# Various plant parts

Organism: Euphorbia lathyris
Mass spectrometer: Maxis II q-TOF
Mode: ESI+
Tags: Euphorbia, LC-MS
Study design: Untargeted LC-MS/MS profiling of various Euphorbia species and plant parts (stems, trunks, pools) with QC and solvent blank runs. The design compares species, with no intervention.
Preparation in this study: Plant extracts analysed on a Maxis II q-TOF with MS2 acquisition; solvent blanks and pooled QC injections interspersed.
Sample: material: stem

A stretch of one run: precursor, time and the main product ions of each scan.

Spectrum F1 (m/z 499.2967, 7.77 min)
mz,intensity
133.1002,3
151.1117,13
171.0750,2
181.0983,2
193.0918,3
197.0930,3
197.1288,3
207.1160,3
211.1085,5
225.1251,4
227.1035,3
239.1803,4
249.1617,7
251.1402,7
253.1178,3
253.1587,5
267.1740,11
277.1539,7
279.1742,4
283.1678,3
285.1819,6
295.1675,18
296.1666,5
297.1800,10
313.1767,50
314.1799,9
331.1851,3
499.3036,100

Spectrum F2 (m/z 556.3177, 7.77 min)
mz,intensity
107.0489,12
149.0948,10
151.1112,6
171.1158,6
175.0742,7
199.1116,7
207.1163,5
211.1100,6
225.1261,10
227.1055,13
237.1258,9
239.1058,8
239.1773,8
245.1141,5
249.1611,13
253.1214,11
257.1125,5
267.1718,54
268.1751,10
277.1577,17
285.1816,10
295.1672,100
296.1701,15
313.1778,48
314.1813,10
327.1952,6
337.1800,14
355.1870,17

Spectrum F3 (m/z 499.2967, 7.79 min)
mz,intensity
95.0497,3
139.1117,3
147.0792,4
151.1098,17
159.0809,4
173.0959,3
193.0900,7
197.0956,6
207.1153,5
209.0950,5
211.1108,4
225.1267,5
237.1279,4
239.1406,4
239.1796,3
249.1622,6
251.1400,11
253.1197,5
253.1542,4
267.1732,13
277.1559,6
285.1791,6
295.1667,31
296.1693,7
297.1805,6
313.1774,69
314.1802,15
499.3023,100

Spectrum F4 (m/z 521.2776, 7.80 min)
mz,intensity
313.1786,7
335.1589,9
353.1700,100
354.1742,20
445.2561,5

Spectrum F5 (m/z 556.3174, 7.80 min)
mz,intensity
107.0481,10
149.0949,11
151.1104,6
171.1160,7
173.0947,6
175.0745,7
199.1098,6
207.1156,5
209.1298,5
211.1100,8
225.1260,11
227.1053,15
237.1253,8
239.1049,6
239.1782,10
245.1144,5
249.1611,11
253.1210,9
267.1719,55
268.1750,9
277.1573,17
285.1813,12
295.1673,100
296.1692,13
313.1768,51
314.1823,8
337.1774,14
355.1882,14

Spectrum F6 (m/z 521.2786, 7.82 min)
mz,intensity
295.1658,3
313.1770,8
335.1593,5
353.1700,54
354.1732,13
521.2853,100

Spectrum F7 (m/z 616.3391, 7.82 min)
mz,intensity
151.1109,21
161.0949,8
185.0949,7
189.0933,5
195.1138,4
223.1094,10
225.1251,5
227.1033,5
233.1334,6
235.1107,4
235.1461,5
237.1605,7
247.1468,14
251.1417,5
265.1585,30
266.1600,6
267.1685,4
275.1408,13
283.1677,18
284.1760,5
293.1518,58
294.1564,12
311.1604,100
312.1662,24
313.1766,6
353.1697,15
371.1813,14
451.1981,7

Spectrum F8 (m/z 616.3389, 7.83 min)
mz,intensity
133.1026,6
135.0811,5
149.0926,6
151.1096,17
157.1003,5
161.0945,16
195.1130,7
209.0931,5
223.1070,8
233.1287,5
237.1606,8
247.1462,10
251.1026,6
251.1452,8
265.1564,30
266.1598,5
267.1716,6
275.1410,14
283.1684,24
293.1517,67
294.1537,13
311.1623,100
312.1649,23
353.1724,16
354.1760,5
355.1713,6
371.1859,15
451.2119,7

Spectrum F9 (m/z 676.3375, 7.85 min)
mz,intensity
105.0331,20
107.0489,10
149.0944,8
201.0907,7
213.0882,6
223.1095,7
225.0914,6
227.1045,14
237.1610,8
241.1203,6
247.1478,10
253.1206,8
265.1576,32
266.1577,9
267.1351,6
269.1181,7
269.1546,7
275.1440,10
283.1661,22
293.1520,100
294.1544,17
311.1627,91
312.1661,21
353.1726,13
371.1838,25
415.1929,10
493.2216,27
494.2184,10

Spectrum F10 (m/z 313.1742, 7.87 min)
mz,intensity
121.0651,1
123.0794,5
131.0844,2
135.0815,2
143.0842,2
159.0780,2
163.1126,2
169.1007,1
171.0794,2
171.1162,2
173.0949,2
181.0996,2
191.1059,2
197.1309,3
199.1109,2
207.1156,3
211.1101,3
217.1200,2
225.1257,6
239.1780,2
249.1622,2
253.1213,3
267.1723,8
277.1594,3
285.1825,2
295.1680,10
296.1720,2
313.1786,100

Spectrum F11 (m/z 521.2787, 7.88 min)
mz,intensity
175.1139,2
267.1736,2
295.1661,5
313.1763,13
335.1613,4
353.1704,49
354.1735,11
521.2860,100

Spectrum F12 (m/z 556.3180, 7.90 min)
mz,intensity
107.0482,25
149.0946,23
173.0967,6
175.0738,10
183.1147,7
211.1097,11
213.0915,5
225.1260,11
227.1052,14
237.1247,13
239.1053,6
239.1795,9
249.1637,12
253.1216,12
265.1556,6
267.1730,54
268.1736,9
277.1555,23
283.1681,6
285.1841,11
295.1676,100
296.1703,22
313.1771,65
314.1819,13
327.1918,9
337.1775,21
355.1902,34
356.1904,6

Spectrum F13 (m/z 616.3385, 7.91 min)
mz,intensity
107.0486,6
149.0950,6
151.1106,15
161.0947,6
195.1149,6
223.1107,6
225.1247,4
227.1044,4
233.1316,6
237.1624,7
247.1470,11
251.1038,5
251.1403,8
265.1571,25
266.1595,5
275.1424,11
283.1679,16
293.1520,48
294.1545,9
311.1628,100
312.1657,23
329.1722,6
353.1720,7
371.1831,7

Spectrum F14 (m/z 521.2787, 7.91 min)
mz,intensity
133.0617,3
175.1097,3
267.1790,3
295.1674,6
313.1779,16
335.1631,5
353.1715,59
354.1742,12
521.2853,100

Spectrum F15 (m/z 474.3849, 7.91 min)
mz,intensity
95.0844,6
109.1006,9
119.0872,6
121.0997,6
123.1143,5
133.1016,6
135.1154,7
139.1109,7
147.1166,5
149.0944,8
149.1297,6
151.1124,6
159.1166,7
163.1481,6
165.1251,7
175.1460,9
187.1468,5
189.1613,8
191.1447,5
201.1601,5
229.1962,6
295.2403,6
313.2486,12
314.2608,5
421.3440,37
422.3466,8
439.3550,100
440.3614,42

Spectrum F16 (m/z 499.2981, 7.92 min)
mz,intensity
139.1108,4
151.1108,14
159.0801,4
175.0733,3
193.0856,5
195.1169,3
197.0958,4
207.1154,4
209.0944,4
211.1099,5
225.1259,6
237.1250,3
239.1405,3
249.1613,5
251.1414,8
253.1208,4
267.1723,12
277.1569,7
285.1838,6
295.1680,33
296.1704,8
313.1783,72
314.1803,14
331.1893,5
499.3048,100

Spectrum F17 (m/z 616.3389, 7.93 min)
mz,intensity
107.0486,11
149.0952,7
151.1106,13
161.0948,9
173.0949,5
189.0900,6
195.1157,7
201.0892,5
223.1109,6
225.1248,5
227.1056,4
233.1300,6
237.1614,9
247.1467,13
251.1402,7
265.1570,29
266.1606,5
267.1351,4
275.1408,13
283.1677,19
293.1517,51
294.1554,10
311.1627,100
312.1662,23
329.1728,6
353.1719,6
371.1830,5
433.1965,6

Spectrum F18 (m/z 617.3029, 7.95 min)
mz,intensity
105.0330,4
107.0486,14
107.0848,5
149.0948,10
151.1100,9
161.0944,7
175.0732,4
189.0895,5
195.1153,8
207.1102,5
223.1096,7
233.1305,6
237.1614,9
247.1468,14
251.1045,5
251.1405,8
265.1574,28
266.1596,6
275.1410,14
283.1677,18
293.1521,50
294.1554,11
311.1629,100
312.1660,22
329.1732,10
353.1730,4
371.1830,4
433.1988,11

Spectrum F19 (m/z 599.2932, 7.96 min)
mz,intensity
105.0329,22
107.0487,99
108.0502,11
143.0861,7
149.0948,60
161.0956,8
175.0741,12
195.1169,15
197.1306,9
199.1101,8
201.0879,10
223.1104,9
227.1044,16
237.1619,10
247.1452,17
251.1045,7
251.1404,7
265.1568,41
267.1360,7
275.1412,16
283.1667,24
293.1519,79
294.1551,17
311.1622,100
312.1653,15
313.1736,8
329.1723,9
433.2010,14

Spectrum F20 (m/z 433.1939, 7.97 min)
mz,intensity
105.0318,9
119.0830,3
123.0809,2
135.0797,2
171.0799,3
175.0744,2
195.1172,2
197.0957,2
217.0840,2
233.1325,6
237.1584,3
241.1200,2
247.1493,3
251.1355,3
265.1555,9
266.1626,2
275.1415,7
283.1660,5
293.1518,16
294.1525,3
311.1620,45
312.1659,13
415.2020,3
433.1983,100

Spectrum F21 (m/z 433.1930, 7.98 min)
mz,intensity
105.0326,10
119.0864,3
135.0789,2
143.0824,2
147.0755,2
157.0994,3
223.1089,4
233.1286,4
247.1427,5
251.1450,3
265.1555,8
266.1559,2
275.1383,5
276.1409,3
283.1646,4
293.1527,21
294.1572,2
311.1613,47
312.1637,11
415.1951,3
433.1993,100

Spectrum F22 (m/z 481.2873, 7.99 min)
mz,intensity
133.1006,7
151.1111,77
197.0913,6
211.1116,8
225.1234,13
227.1059,9
227.1433,6
237.1267,8
239.1442,6
249.1600,10
251.1415,9
253.1213,13
253.1590,6
255.1358,11
255.1751,6
267.1720,34
268.1760,8
277.1571,19
278.1561,8
283.1659,7
285.1777,16
295.1670,100
296.1700,14
313.1775,91
314.1826,27
463.2841,13
479.3481,7
481.2921,18

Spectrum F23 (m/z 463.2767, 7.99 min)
mz,intensity
81.0338,4
95.0483,8
133.1024,5
151.1105,100
152.1156,8
267.1718,5
295.1679,14
445.2721,5
463.2815,13

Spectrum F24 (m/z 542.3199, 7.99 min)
mz,intensity
147.1149,6
151.1111,9
171.0763,5
179.0837,6
197.1267,10
207.1138,10
211.1106,7
225.1264,8
239.1801,8
249.1661,6
253.1208,7
267.1713,23
268.1743,6
277.1568,9
295.1676,89
296.1692,23
313.1764,89
314.1816,23
329.1879,6
339.1760,12
353.1694,12
356.1908,22
357.1844,100
358.1857,23
359.1884,8
524.3029,6
525.3005,29
526.3065,8

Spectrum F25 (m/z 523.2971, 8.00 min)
mz,intensity
107.0493,5
133.0645,22
159.0786,5
171.0792,4
175.0756,6
175.1093,14
193.0837,6
207.1149,5
211.1127,6
225.1239,5
249.1624,6
251.1447,5
253.1197,7
253.1559,4
267.1721,13
277.1571,8
285.1819,7
295.1663,37
296.1693,8
313.1774,96
313.2252,5
314.1815,22
331.1889,7
335.1543,4
353.1712,47
354.1718,16
521.2847,69
523.3017,100

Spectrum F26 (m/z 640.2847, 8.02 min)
mz,intensity
265.1579,7
283.1664,5
293.1523,17
311.1611,26
333.1438,6
351.1541,39
352.1571,10
455.1816,8
473.1909,100
474.1942,27
475.1991,6
640.2934,42

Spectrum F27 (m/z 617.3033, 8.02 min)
mz,intensity
105.0326,6
107.0483,16
107.0851,6
145.0996,6
149.0946,12
151.1107,9
161.0948,10
175.0746,5
189.0893,6
195.1149,9
223.1093,8
225.1257,5
233.1301,8
237.1609,9
247.1452,15
251.1048,5
251.1409,9
255.1723,5
265.1568,32
266.1596,7
275.1407,16
283.1664,19
293.1512,50
294.1552,11
311.1623,100
312.1653,23
329.1718,12
433.1973,10

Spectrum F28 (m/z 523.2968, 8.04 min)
mz,intensity
107.0469,5
121.0638,6
133.0642,17
163.1116,4
175.1093,16
193.0839,5
207.1154,6
209.0935,6
211.1080,7
225.1265,7
249.1613,7
251.1398,7
267.1720,14
277.1569,7
285.1797,8
295.1672,35
296.1697,5
313.1768,100
314.1794,17
331.1866,7
353.1708,10
521.2805,7
523.3018,91

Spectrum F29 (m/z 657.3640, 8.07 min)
mz,intensity
107.0523,8
149.0967,10
157.1012,9
185.0958,6
195.1143,6
233.0976,8
247.1498,10
251.1376,6
263.1432,7
265.1535,22
275.1382,10
283.1667,6
293.1484,32
294.1528,6
309.1619,11
311.1577,35
312.1676,10
324.1622,17
325.1609,50
326.1716,6
327.1735,12
336.1653,16
337.1590,17
354.1715,48
355.1683,100
355.2169,6
477.2007,8
642.3095,9

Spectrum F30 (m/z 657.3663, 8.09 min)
mz,intensity
107.0500,8
107.0827,6
145.1004,7
149.0933,9
161.0933,5
173.0937,4
223.1090,5
237.1689,5
247.1458,9
249.1255,5
265.1573,23
275.1413,15
283.1673,6
293.1504,35
294.1561,6
308.1700,6
309.1630,14
311.1608,43
312.1621,6
324.1606,20
325.1588,45
326.1742,10
327.1726,10
336.1653,11
337.1561,18
354.1712,57
355.1685,100
657.3602,5

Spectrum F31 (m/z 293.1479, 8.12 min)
mz,intensity
135.0779,9
145.0980,7
159.0806,6
161.0967,9
173.0947,6
180.1324,4
194.1052,6
195.1132,5
205.0998,5
207.1173,4
208.1170,5
209.0948,15
211.1089,4
217.0947,8
222.1467,5
223.1128,11
232.1242,15
233.1294,13
234.1340,4
237.0932,7
237.1215,6
247.1488,33
248.1513,7
251.1395,7
252.1438,7
265.1566,32
275.1411,28
293.1508,100

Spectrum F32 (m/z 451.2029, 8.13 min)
mz,intensity
233.1279,7
237.1586,8
247.1474,9
251.1403,6
265.1568,18
266.1586,6
275.1377,16
283.1667,15
293.1513,40
294.1527,5
311.1609,100
312.1647,20
329.1729,24
330.1720,5
433.1984,10

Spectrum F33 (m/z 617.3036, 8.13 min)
mz,intensity
105.0330,7
107.0485,19
145.0995,5
149.0946,14
161.0948,9
171.0786,5
175.0743,5
189.0896,6
195.1150,7
207.1066,6
223.1101,8
227.1048,6
233.1301,7
237.1613,9
247.1462,14
251.1037,5
251.1400,9
255.1725,6
265.1565,31
266.1592,6
275.1408,15
283.1668,19
293.1518,49
294.1544,11
311.1628,100
312.1651,21
329.1721,15
433.1985,15

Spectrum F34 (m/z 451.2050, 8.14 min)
mz,intensity
233.1275,5
237.1613,8
247.1461,7
251.1388,8
265.1551,17
275.1430,12
283.1660,12
293.1511,28
294.1524,6
311.1610,100
312.1658,26
329.1717,26
330.1751,8
433.1993,7

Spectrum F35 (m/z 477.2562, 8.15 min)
mz,intensity
107.0475,40
108.0546,6
149.0952,47
159.0775,5
185.0955,7
223.1092,7
223.1477,8
225.1271,10
235.1037,5
237.1336,4
247.1395,4
250.1274,6
251.1192,8
251.1428,12
253.1219,5
265.1559,14
275.1387,11
283.1668,19
293.1541,31
294.1514,6
295.1628,9
311.1631,100
311.2224,5
312.1685,29
313.1757,9
355.1709,5
459.2511,7
477.2586,33

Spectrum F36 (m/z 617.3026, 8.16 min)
mz,intensity
105.0329,6
107.0483,20
149.0947,16
161.0944,9
175.0732,5
189.0895,6
195.1148,8
207.1029,6
209.0935,5
223.1098,8
227.1046,5
233.1297,7
237.1620,10
247.1462,15
251.1038,5
251.1400,10
255.1716,5
265.1563,32
266.1595,6
275.1406,16
283.1671,20
293.1520,54
294.1540,11
311.1618,100
312.1653,22
329.1718,17
433.1987,16
434.2013,5

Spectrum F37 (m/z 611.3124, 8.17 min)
mz,intensity
107.0487,37
121.1016,5
149.0938,21
157.1002,5
161.0950,9
189.0896,6
195.1143,8
197.1280,5
223.1109,9
227.1066,6
233.1295,7
237.1605,10
247.1458,15
249.1264,5
251.1046,5
251.1386,10
265.1566,34
266.1597,5
275.1398,15
283.1661,16
293.1520,52
294.1552,13
311.1622,100
312.1659,17
313.1744,5
353.1705,8
385.1974,5
427.2097,5

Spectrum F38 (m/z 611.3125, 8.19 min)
mz,intensity
107.0487,30
149.0942,20
161.0950,6
173.0943,5
175.0751,5
195.1159,8
201.0919,4
207.1143,5
209.0934,4
223.1091,7
227.1044,8
233.1280,6
237.1610,8
247.1450,16
251.1060,6
251.1412,10
255.1713,5
265.1552,28
266.1589,7
267.1355,4
275.1405,13
283.1664,15
293.1508,54
294.1544,10
311.1620,100
312.1642,18
353.1720,5
427.2105,5

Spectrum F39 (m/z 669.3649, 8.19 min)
mz,intensity
88.0769,37
93.0699,7
107.0507,9
109.0300,6
119.0965,15
143.0837,12
147.1005,8
151.1115,16
161.1023,8
175.1096,6
223.1129,7
248.1199,6
265.1545,28
266.1532,18
275.1462,14
283.1873,8
293.1545,51
305.1247,7
305.7223,6
311.1611,49
312.1628,11
329.1730,9
352.1572,7
399.1707,8
413.1542,6
545.2878,10
667.2986,8
669.3689,100

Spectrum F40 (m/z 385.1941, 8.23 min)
mz,intensity
109.1013,4
173.0966,6
175.1061,5
195.1119,10
197.1310,6
211.1066,4
213.1283,7
225.1184,5
227.1018,6
232.1270,6
233.1287,12
237.1302,7
237.1597,6
239.1454,5
242.1217,6
243.1015,5
247.1478,21
251.1385,10
255.1688,5
265.1542,13
275.1408,13
283.1676,11
284.1679,5
293.1510,32
294.1526,6
311.1614,100
312.1639,16
385.1886,6

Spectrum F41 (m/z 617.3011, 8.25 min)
mz,intensity
107.0483,21
107.0844,8
149.0945,23
150.0980,6
161.0940,11
189.0867,7
195.1153,7
223.1098,8
227.1038,8
237.1637,9
247.1466,15
248.1485,6
251.1400,12
265.1558,33
266.1588,12
275.1398,18
276.1445,7
283.1674,19
284.1710,11
293.1510,57
294.1537,26
311.1611,100
312.1642,51
313.1703,8
329.1718,15
330.1764,11
433.1937,7
453.2220,17

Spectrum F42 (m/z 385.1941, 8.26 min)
mz,intensity
135.0799,4
171.0779,5
173.0963,7
195.1145,6
217.0813,6
225.1244,6
233.1262,7
237.1637,4
247.1423,14
251.1013,9
265.1536,16
266.1581,7
267.1697,6
275.1378,10
283.1729,13
293.1484,36
311.1619,100
312.1690,12

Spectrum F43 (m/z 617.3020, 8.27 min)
mz,intensity
107.0486,30
149.0950,33
161.0952,17
189.0884,7
195.1152,9
201.0891,7
207.1111,8
227.1039,8
233.1274,8
237.1614,9
247.1448,16
248.1473,7
251.1401,12
265.1558,27
266.1595,13
275.1396,15
276.1443,7
283.1674,18
284.1697,8
293.1506,54
294.1551,25
311.1616,100
312.1649,47
313.1691,11
329.1721,17
330.1745,9
433.1985,11
453.2241,17

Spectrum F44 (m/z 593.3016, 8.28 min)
mz,intensity
107.0480,100
108.0512,6
121.0988,7
133.0650,8
149.0943,49
159.0763,8
175.1101,8
195.1149,6
207.1131,6
223.1040,12
237.1603,22
247.1453,26
251.1038,10
255.1750,9
265.1563,63
266.1613,12
275.1448,13
283.1661,26
284.1626,7
293.1508,62
294.1502,10
295.1596,6
311.1627,39
312.1616,7
339.1921,6
353.1728,61
354.1731,14
367.1859,13

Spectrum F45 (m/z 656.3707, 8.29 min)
mz,intensity
107.0477,8
149.0948,8
201.0886,5
223.1106,6
227.1035,13
237.1605,7
247.1451,8
251.1027,5
251.1398,5
253.1202,5
265.1565,35
266.1580,5
267.1381,4
269.1495,4
275.1418,9
283.1660,18
284.1669,4
293.1511,68
294.1537,14
311.1615,100
312.1642,21
353.1721,9
371.1829,14
372.1848,5
395.2205,10
413.2308,6
473.2503,22
474.2539,8

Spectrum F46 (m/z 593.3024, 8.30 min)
mz,intensity
107.0482,100
108.0523,8
121.0621,6
121.0974,7
133.0649,7
149.0944,81
150.0976,7
173.0924,9
185.0941,8
195.1133,9
223.1128,11
227.1103,7
237.1610,18
247.1443,24
251.1071,10
265.1552,81
266.1621,14
275.1411,17
283.1671,18
293.1511,57
294.1508,14
311.1621,23
312.1684,6
325.1815,7
329.1699,6
353.1698,62
354.1726,14
367.1852,6

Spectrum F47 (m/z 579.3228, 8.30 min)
mz,intensity
107.0479,100
121.1006,13
133.0620,12
135.0789,9
149.0934,73
171.0789,9
175.0721,20
175.1094,16
195.1131,11
197.0954,12
199.1101,9
201.0898,11
207.1145,11
211.1099,13
227.1045,21
237.1603,12
265.1549,45
267.1705,21
283.1687,26
293.1521,99
294.1523,25
295.1663,35
311.1604,93
312.1623,26
313.1749,13
341.1742,11
395.2199,13
413.2325,10

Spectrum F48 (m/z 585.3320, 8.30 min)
mz,intensity
133.0633,7
133.0972,9
135.0772,7
151.1094,42
159.0782,8
159.1155,8
175.1120,7
195.1135,10
196.1212,7
197.1294,7
201.0870,8
227.1051,8
237.1624,11
247.1454,14
251.1402,11
265.1574,31
267.1724,15
275.1397,17
283.1678,22
293.1504,56
294.1548,17
295.1676,12
296.1674,14
311.1615,100
312.1649,24
313.1763,7
329.1680,14
399.2124,17

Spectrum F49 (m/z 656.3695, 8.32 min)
mz,intensity
107.0484,10
149.0950,9
175.0727,4
223.1093,5
227.1044,12
237.1622,6
241.1209,6
247.1447,7
251.1043,5
251.1417,4
253.1207,5
265.1565,31
266.1595,5
269.1136,5
269.1495,5
275.1406,8
283.1661,15
293.1506,70
294.1542,15
311.1618,100
312.1643,19
353.1713,10
371.1810,15
395.2177,9
413.2317,7
473.2494,23
474.2548,5

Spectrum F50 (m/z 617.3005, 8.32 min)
mz,intensity
107.0487,25
107.0850,6
149.0952,30
151.1079,7
161.0949,10
173.0938,8
189.0899,7
195.1138,11
207.1095,6
223.1089,9
227.1046,8
233.1302,8
237.1614,10
247.1454,16
251.1387,9
265.1561,30
266.1605,14
275.1390,14
283.1664,22
284.1706,8
293.1502,53
294.1539,20
311.1620,100
312.1642,44
313.1682,6
329.1727,12
433.1991,9
453.2198,5

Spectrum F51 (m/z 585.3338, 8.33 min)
mz,intensity
107.0838,7
151.1108,24
161.0929,13
175.0744,8
195.1140,8
209.0929,8
211.1090,10
223.1128,7
227.1041,12
237.1618,7
247.1433,15
251.1044,9
251.1411,11
265.1548,32
266.1591,9
267.1721,11
268.1712,8
275.1407,11
283.1667,20
293.1509,52
294.1552,7
295.1671,12
296.1678,10
311.1621,100
312.1645,17
313.1729,10
329.1746,9
399.2139,16
